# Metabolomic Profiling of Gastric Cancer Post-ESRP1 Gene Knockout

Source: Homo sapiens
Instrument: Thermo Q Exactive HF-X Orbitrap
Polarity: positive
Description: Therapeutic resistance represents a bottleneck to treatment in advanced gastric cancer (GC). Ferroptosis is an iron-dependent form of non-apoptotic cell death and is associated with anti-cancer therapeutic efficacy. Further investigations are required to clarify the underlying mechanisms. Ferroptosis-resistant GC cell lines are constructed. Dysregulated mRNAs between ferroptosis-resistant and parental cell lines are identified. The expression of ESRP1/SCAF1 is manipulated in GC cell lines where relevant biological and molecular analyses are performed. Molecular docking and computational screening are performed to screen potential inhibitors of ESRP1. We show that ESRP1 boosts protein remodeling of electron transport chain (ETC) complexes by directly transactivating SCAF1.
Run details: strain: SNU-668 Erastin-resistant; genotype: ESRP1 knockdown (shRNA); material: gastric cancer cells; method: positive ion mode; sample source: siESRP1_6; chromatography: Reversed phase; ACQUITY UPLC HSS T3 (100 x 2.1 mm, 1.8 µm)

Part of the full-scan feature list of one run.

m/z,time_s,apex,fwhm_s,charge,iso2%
792.4098,248,8.0e5,7,-,-
621.4428,249,8.5e5,8,-,-
325.2211,249,9.0e5,11,-,-
115.0948,250,2.8e6,104,-,-
88.1125,251,6.8e6,18,-,-
94.0654,251,1.3e6,6,-,-
102.0916,251,1.2e7,13,-,-
95.0442,251,1.0e7,13,-,-
114.0735,251,8.5e6,6,-,-
74.0328,251,3.1e6,7,-,-
347.2033,251,2.0e6,9,1,-
710.0776,251,1.1e6,5,-,-
828.5905,251,7.9e5,11,-,-
83.5363,252,9.9e6,26,-,-
828.4229,252,1.3e6,8,-,-
572.8129,252,3.8e6,3,2,-
389.5335,252,1.4e6,3,3,-
583.7996,253,1.1e6,3,2,-
323.2166,253,8.3e5,3,-,-
201.1230,253,1.0e6,3,-,-
360.2120,253,2.7e6,3,1,-
709.9344,254,1.0e6,10,-,-
566.0490,254,8.6e5,7,-,-
74.0328,254,3.0e6,6,-,-
770.5656,254,8.1e5,4,-,-
100.0247,255,1.2e7,3,-,-
95.0442,255,1.0e7,2,-,-
828.0895,255,1.4e6,5,-,-
790.2423,255,1.3e6,6,-,-
679.2095,255,1.1e6,4,-,-
103.1120,256,8.1e6,8,-,-
791.9100,256,1.1e6,9,-,-
170.0365,256,8.8e5,3,-,-
102.0917,257,1.2e7,4,-,-
790.4095,257,1.2e6,8,-,-
827.9226,257,1.1e6,8,-,-
95.0442,257,1.1e7,3,-,-
677.7807,257,9.2e5,12,-,-
144.0687,258,2.0e6,49,-,-
754.2305,258,1.2e6,3,-,-
